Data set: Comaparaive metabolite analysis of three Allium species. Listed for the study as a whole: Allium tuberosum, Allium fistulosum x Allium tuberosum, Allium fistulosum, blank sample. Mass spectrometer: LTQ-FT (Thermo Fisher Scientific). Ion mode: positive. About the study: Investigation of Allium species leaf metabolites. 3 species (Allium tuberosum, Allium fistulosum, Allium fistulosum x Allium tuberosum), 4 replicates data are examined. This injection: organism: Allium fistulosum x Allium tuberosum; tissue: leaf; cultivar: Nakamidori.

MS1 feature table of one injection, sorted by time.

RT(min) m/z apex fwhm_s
0.06 309.998 5.1e5 10
0.47 308.002 4.8e5 7
0.62 376.039 1.1e5 15
0.64 308.002 7.2e5 10
0.64 609.272 5.0e5 51
0.64 235.181 4.8e5 38
0.89 308.002 4.7e5 13
1.16 235.181 2.7e5 12
1.21 235.181 3.6e5 25
1.28 308.001 6.4e5 35
1.28 311.995 2.4e5 44
1.31 235.181 3.8e5 15
1.38 235.181 3.4e5 7
1.79 309.999 4.8e5 10
1.82 235.181 3.3e5 26
1.89 609.273 4.1e5 9
1.94 308.002 4.8e5 9
1.94 235.181 3.4e5 13
1.99 308.001 6.3e5 13
2.06 309.999 4.8e5 9
2.16 308.002 4.3e5 6
2.21 235.181 3.5e5 7
2.28 309.998 7.3e5 21
2.31 308.002 4.6e5 7
2.38 609.272 5.2e5 21
2.38 235.181 4.7e5 23
2.38 611.290 1.7e5 15
2.55 610.285 1.2e6 363
2.55 609.272 6.0e5 59
2.55 311.995 3.1e5 28
2.55 376.039 1.1e5 21
2.58 308.001 8.6e5 21
2.63 235.181 3.5e5 6
2.72 309.998 4.6e5 6
2.72 235.181 3.2e5 9
2.77 308.002 4.7e5 7
2.94 309.998 6.4e5 29
2.94 235.181 4.0e5 18
3.02 235.181 3.8e5 4
3.12 235.181 3.7e5 19
3.21 308.002 4.3e5 7
3.34 311.995 1.8e5 12
3.36 308.002 4.5e5 7
3.41 308.001 6.8e5 23
3.53 309.998 6.8e5 25
3.73 309.999 5.9e5 7
3.75 308.001 6.0e5 13
3.75 610.276 1.5e5 18
3.82 309.998 7.6e5 10
3.82 308.002 6.9e5 7
3.82 235.181 4.7e5 45
3.82 609.272 4.5e5 18
3.82 311.995 2.5e5 10
3.97 309.999 6.3e5 6
3.97 308.001 5.6e5 13
3.97 376.039 1.1e5 22
4.12 235.181 3.6e5 6
4.14 308.002 4.6e5 7
4.19 235.181 3.0e5 6
4.31 309.998 4.8e5 9
4.36 235.181 3.5e5 21
4.44 308.001 8.0e5 35
4.49 308.003 3.6e5 7
4.56 235.181 3.7e5 10
4.73 309.998 7.9e5 32
4.76 609.272 5.7e5 27
4.76 235.181 4.5e5 7
4.76 810.380 2.0e5 38
4.76 611.289 2.0e5 222
4.88 235.181 3.8e5 10
4.98 309.998 5.3e5 31
5.03 235.181 2.8e5 10
5.13 308.001 5.0e5 44
5.25 235.181 3.4e5 6
5.30 235.181 3.2e5 6
5.49 309.998 4.7e5 21
5.52 235.181 3.7e5 19
5.64 309.998 5.7e5 18
5.64 609.272 4.2e5 12
5.64 235.181 4.0e5 10
5.76 235.181 3.2e5 10
5.94 309.998 4.9e5 18
5.99 308.002 4.5e5 6
5.99 610.276 1.1e5 16
6.01 235.181 3.5e5 15
6.04 308.001 5.6e5 18
6.06 609.272 3.5e5 16
6.08 308.002 4.5e5 6
6.08 235.181 3.5e5 6
6.08 311.995 1.8e5 6
6.13 609.291 2.4e6 8
6.13 810.438 1.0e6 8
6.19 325.112 2.7e6 5
6.22 487.166 2.0e5 7
6.25 325.113 2.0e6 7
6.31 315.128 2.1e5 8
6.33 810.916 1.4e5 17
6.50 458.186 8.6e5 9
6.50 476.197 2.0e5 7
6.50 360.149 1.5e5 5
6.53 800.301 2.7e5 7
6.53 1142.416 1.9e5 7
6.56 685.239 3.5e5 9
6.56 1027.355 2.7e5 9
6.56 325.113 2.4e5 9
6.56 1369.468 1.3e5 7
6.59 1054.315 2.0e5 11
6.59 1225.372 1.2e5 9
6.59 1044.381 1.2e5 12
6.62 712.199 3.1e5 11
6.62 702.266 2.9e5 12
6.62 360.150 2.8e5 12
6.62 541.141 2.5e5 9
6.62 883.257 2.2e5 11
6.62 738.151 1.7e5 14
6.62 235.180 1.3e5 19
6.62 381.079 1.1e5 17
6.62 370.083 1.1e5 9
6.65 205.118 1.4e5 9
6.71 235.181 1.4e5 7
6.82 609.280 5.8e5 25
6.84 376.038 2.8e5 45
6.87 235.180 1.3e5 11
7.00 205.064 3.0e6 4
7.02 355.099 2.5e6 6
7.02 382.110 1.9e6 4
7.02 409.120 6.8e5 4
7.02 207.060 2.9e5 6
7.04 205.064 6.0e6 7
7.04 178.053 1.2e6 6
7.04 205.065 8.5e5 6
7.04 664.115 1.7e5 9
7.09 178.054 3.7e5 9
7.11 416.158 1.4e5 6
7.19 235.180 1.1e5 13
7.61 235.180 1.3e5 12
7.85 235.180 1.2e5 35
8.30 235.180 1.2e5 20
8.32 235.180 1.2e5 16
8.32 178.053 1.1e5 17
8.79 235.180 1.2e5 26
9.36 235.180 1.1e5 29
10.13 205.064 2.7e6 8
10.15 205.061 5.6e5 6
10.15 205.062 5.1e5 6
10.15 664.115 1.3e5 6
10.17 205.065 3.2e5 8
10.23 235.180 1.2e5 27
10.51 235.180 1.1e5 33
10.94 235.180 1.1e5 11
11.15 235.181 1.1e5 14
11.46 470.108 1.3e5 11
11.49 548.204 2.1e5 9
11.49 444.156 1.7e5 9
11.49 340.109 1.6e5 9
11.68 235.180 1.3e5 43
11.77 235.180 1.2e5 30
12.20 235.180 1.7e5 22
12.40 173.128 2.4e5 8
12.40 223.108 1.2e5 8
12.43 268.104 3.3e5 6
12.55 649.217 1.3e5 8
12.64 173.128 1.9e5 13
12.82 173.128 4.3e5 8
12.82 912.352 1.2e5 9
12.96 235.180 1.1e5 16
13.09 781.259 1.8e5 8
13.39 235.181 1.1e5 10
13.63 206.048 2.0e5 16
13.74 334.149 1.1e5 10
13.80 373.142 2.2e5 7
13.85 209.128 1.1e5 7
13.94 235.181 1.1e5 8
14.11 235.181 1.3e5 10
14.25 396.089 2.4e5 20
14.25 235.180 1.5e5 18
14.30 235.181 1.3e5 7
14.74 235.180 1.4e5 37
14.80 207.113 2.1e5 10
14.88 207.113 7.3e5 10
14.88 166.086 3.5e5 10
14.91 609.280 6.8e5 516
15.05 235.181 1.4e5 10
15.21 235.181 1.5e5 7
15.27 235.180 1.6e5 19
15.38 654.199 2.7e5 9
15.38 235.181 1.4e5 8
15.40 354.078 4.1e6 9
15.40 707.150 2.4e5 8
15.48 354.079 1.6e6 6
15.53 235.181 1.4e5 6
15.56 444.093 3.3e5 17
15.71 434.583 1.2e5 9
15.76 800.176 4.9e5 12
15.76 1186.281 3.0e5 10
15.79 773.212 7.5e6 12
15.79 376.039 3.4e5 11
15.79 235.181 3.0e5 16
15.85 919.274 1.3e6 9
15.85 554.112 1.1e5 11
